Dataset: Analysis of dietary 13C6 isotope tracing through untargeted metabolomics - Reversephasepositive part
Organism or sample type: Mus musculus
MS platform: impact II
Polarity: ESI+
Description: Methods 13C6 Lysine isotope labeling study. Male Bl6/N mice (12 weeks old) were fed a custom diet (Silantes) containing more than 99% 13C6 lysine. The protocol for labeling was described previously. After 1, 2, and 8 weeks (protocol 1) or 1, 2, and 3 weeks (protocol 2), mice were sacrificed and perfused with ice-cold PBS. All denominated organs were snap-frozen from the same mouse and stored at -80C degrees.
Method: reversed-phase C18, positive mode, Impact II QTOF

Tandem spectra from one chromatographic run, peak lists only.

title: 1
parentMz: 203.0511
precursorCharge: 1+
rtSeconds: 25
[70.0646, 4%]
[134.0196, 13%]
[146.9832, 4%]
[203.0527, 100%]
//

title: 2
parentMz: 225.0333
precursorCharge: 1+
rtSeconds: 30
[44.0501, 5%]
[62.9812, 5%]
[90.9771, 100%]
[91.9770, 4%]
[95.0427, 5%]
[96.9212, 14%]
[98.9204, 5%]
[104.9923, 91%]
[116.9712, 5%]
[116.9920, 13%]
[143.0320, 5%]
[164.0311, 8%]
[169.9872, 9%]
[191.0727, 6%]
//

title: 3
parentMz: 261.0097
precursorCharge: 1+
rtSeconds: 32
[80.9478, 45%]
[82.9449, 15%]
[203.0527, 100%]
//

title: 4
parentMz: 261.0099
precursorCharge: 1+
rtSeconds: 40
[80.9477, 90%]
[82.9446, 30%]
[83.0217, 4%]
[135.0027, 6%]
[203.0525, 100%]
//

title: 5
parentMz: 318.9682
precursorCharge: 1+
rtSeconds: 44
[80.9478, 56%]
[82.9449, 17%]
[138.9064, 15%]
[140.9037, 11%]
[203.0527, 100%]
[204.0568, 5%]
//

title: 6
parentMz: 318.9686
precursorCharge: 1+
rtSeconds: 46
[80.9479, 59%]
[82.9449, 15%]
[138.9059, 15%]
[140.0686, 7%]
[140.9035, 14%]
[203.0527, 100%]
[204.0574, 7%]
//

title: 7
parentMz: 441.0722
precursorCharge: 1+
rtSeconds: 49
[80.9478, 100%]
[82.9449, 34%]
[261.0110, 33%]
[263.0092, 10%]
//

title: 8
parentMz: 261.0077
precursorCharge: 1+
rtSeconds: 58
[80.9475, 100%]
[82.9448, 37%]
[203.0527, 14%]
//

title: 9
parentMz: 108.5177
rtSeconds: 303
[55.9345, 27%]
[57.9348, 41%]
[72.9374, 19%]
[77.9991, 55%]
[78.9988, 36%]
[81.9370, 20%]
[82.9964, 31%]
[83.9970, 16%]
[87.0043, 100%]
[88.0043, 51%]
[96.0093, 26%]
[97.0099, 20%]
[98.0000, 22%]
[99.9472, 13%]
//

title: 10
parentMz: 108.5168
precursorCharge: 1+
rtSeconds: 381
[55.9346, 43%]
[57.9350, 89%]
[72.9372, 28%]
[77.9990, 65%]
[78.9992, 75%]
[81.9376, 29%]
[82.9963, 46%]
[83.9968, 20%]
[87.0041, 83%]
[88.0046, 100%]
[89.0026, 15%]
[93.0023, 16%]
[97.0091, 56%]
[98.0002, 22%]
//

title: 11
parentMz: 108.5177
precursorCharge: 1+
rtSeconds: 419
[55.9345, 15%]
[57.9349, 76%]
[72.9368, 10%]
[77.9985, 33%]
[78.9990, 67%]
[81.9374, 16%]
[82.9970, 14%]
[83.9967, 27%]
[87.0042, 46%]
[88.0044, 100%]
[89.0024, 17%]
[97.0095, 38%]
[98.0002, 28%]
[98.9617, 10%]
//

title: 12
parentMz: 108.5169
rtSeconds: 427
[55.9346, 14%]
[57.9348, 69%]
[72.9369, 12%]
[77.9987, 29%]
[78.9991, 68%]
[82.9964, 12%]
[83.9966, 28%]
[87.0040, 38%]
[88.0044, 100%]
[89.0030, 16%]
[93.0016, 8%]
[97.0094, 42%]
[98.0010, 18%]
[106.0150, 9%]
//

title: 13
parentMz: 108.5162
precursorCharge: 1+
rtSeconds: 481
[55.9343, 5%]
[57.9348, 70%]
[59.9298, 5%]
[77.9989, 6%]
[78.9990, 60%]
[79.9971, 6%]
[83.9964, 27%]
[87.0040, 19%]
[88.0042, 100%]
[89.0025, 9%]
[93.0020, 7%]
[97.0095, 52%]
[98.0000, 27%]
[106.0154, 10%]
//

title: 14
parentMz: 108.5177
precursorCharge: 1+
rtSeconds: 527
[57.9348, 71%]
[59.9298, 7%]
[77.9993, 6%]
[78.9990, 59%]
[79.9964, 6%]
[83.9966, 22%]
[87.0038, 6%]
[88.0041, 100%]
[89.0025, 9%]
[93.0023, 10%]
[97.0093, 49%]
[98.0001, 21%]
[98.9613, 8%]
[106.0147, 8%]
//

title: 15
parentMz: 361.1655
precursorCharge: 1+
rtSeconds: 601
[77.0391, 5%]
[105.0334, 87%]
[140.9956, 6%]
[150.9799, 5%]
[163.0747, 100%]
[164.0783, 6%]
[223.0245, 4%]
//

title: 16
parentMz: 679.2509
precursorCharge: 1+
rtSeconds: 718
[337.1038, 51%]
[338.1086, 8%]
[365.1354, 100%]
[366.1383, 19%]
//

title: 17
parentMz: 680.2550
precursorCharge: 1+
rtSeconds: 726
[337.1039, 48%]
[338.1070, 9%]
[365.1349, 100%]
[366.1374, 20%]
//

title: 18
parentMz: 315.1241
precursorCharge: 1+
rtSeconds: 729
[77.0378, 10%]
[105.0333, 64%]
[149.0596, 100%]
[150.0628, 8%]
//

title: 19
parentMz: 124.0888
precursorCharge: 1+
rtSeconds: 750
[42.0339, 74%]
[62.9297, 5%]
[83.0599, 12%]
[122.0954, 6%]
[124.0868, 100%]
//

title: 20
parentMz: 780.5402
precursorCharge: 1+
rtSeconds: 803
[86.0959, 6%]
[146.9815, 16%]
[184.0726, 100%]
[780.5496, 10%]
//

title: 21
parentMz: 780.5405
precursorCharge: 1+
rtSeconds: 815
[86.0958, 7%]
[146.9814, 20%]
[184.0727, 100%]
[597.4838, 4%]
[780.5521, 11%]
//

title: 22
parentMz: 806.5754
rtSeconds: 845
[86.0965, 10%]
[146.9814, 24%]
[184.0728, 100%]
[621.4829, 5%]
[804.5486, 9%]
[806.5679, 15%]
//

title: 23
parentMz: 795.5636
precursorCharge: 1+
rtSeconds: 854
[86.0961, 11%]
[146.9805, 27%]
[184.0731, 100%]
[185.0770, 8%]
[597.4901, 5%]
[758.5692, 5%]
[780.5471, 14%]
[781.5551, 5%]
//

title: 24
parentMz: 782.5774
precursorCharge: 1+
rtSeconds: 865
[86.0965, 6%]
[146.9813, 16%]
[184.0731, 100%]
[185.0763, 5%]
[780.5508, 7%]
[782.5674, 13%]
//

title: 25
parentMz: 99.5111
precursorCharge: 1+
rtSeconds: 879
[57.9348, 63%]
[59.9303, 27%]
[74.9375, 20%]
[78.9991, 47%]
[79.9971, 20%]
[80.9954, 9%]
[83.9960, 20%]
[84.9454, 8%]
[84.9948, 10%]
[88.0041, 100%]
[89.0022, 28%]
[93.0016, 12%]
[97.0093, 33%]
[98.0015, 25%]
//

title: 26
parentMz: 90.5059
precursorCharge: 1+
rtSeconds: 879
[57.9347, 100%]
[59.9300, 32%]
[61.9279, 6%]
[74.9375, 6%]
[78.9991, 11%]
[83.9376, 4%]
[83.9970, 6%]
[84.9452, 7%]
[88.0039, 15%]
[89.0015, 6%]
//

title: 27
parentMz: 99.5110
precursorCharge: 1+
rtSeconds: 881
[56.9646, 33%]
[57.9347, 73%]
[59.9299, 27%]
[61.0073, 29%]
[70.0124, 36%]
[74.9374, 21%]
[78.9989, 61%]
[79.0175, 32%]
[79.9968, 34%]
[83.9968, 32%]
[88.0040, 100%]
[89.0020, 46%]
[97.0094, 39%]
[98.0014, 25%]
//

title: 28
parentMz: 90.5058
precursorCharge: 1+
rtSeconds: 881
[54.9373, 5%]
[55.9339, 4%]
[57.9347, 100%]
[59.9301, 43%]
[61.9275, 7%]
[71.9401, 5%]
[74.9372, 5%]
[78.9988, 15%]
[83.9972, 4%]
[84.9450, 5%]
[88.0039, 20%]
[89.0012, 8%]
//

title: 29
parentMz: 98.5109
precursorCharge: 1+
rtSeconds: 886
[55.9345, 17%]
[56.9650, 19%]
[57.9347, 62%]
[59.9302, 17%]
[71.9296, 15%]
[72.9369, 22%]
[74.9373, 16%]
[78.9990, 50%]
[79.9966, 34%]
[83.9972, 15%]
[87.0038, 29%]
[88.0046, 100%]
[89.0013, 27%]
[97.0093, 37%]
//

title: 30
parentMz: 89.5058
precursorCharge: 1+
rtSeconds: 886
[54.9376, 15%]
[55.9345, 45%]
[57.9346, 100%]
[59.9303, 35%]
[65.9921, 10%]
[72.9372, 28%]
[74.9980, 14%]
[78.9987, 9%]
[80.9407, 10%]
[81.9377, 25%]
[82.9967, 10%]
[84.9457, 10%]
[87.0046, 18%]
[88.0040, 22%]
//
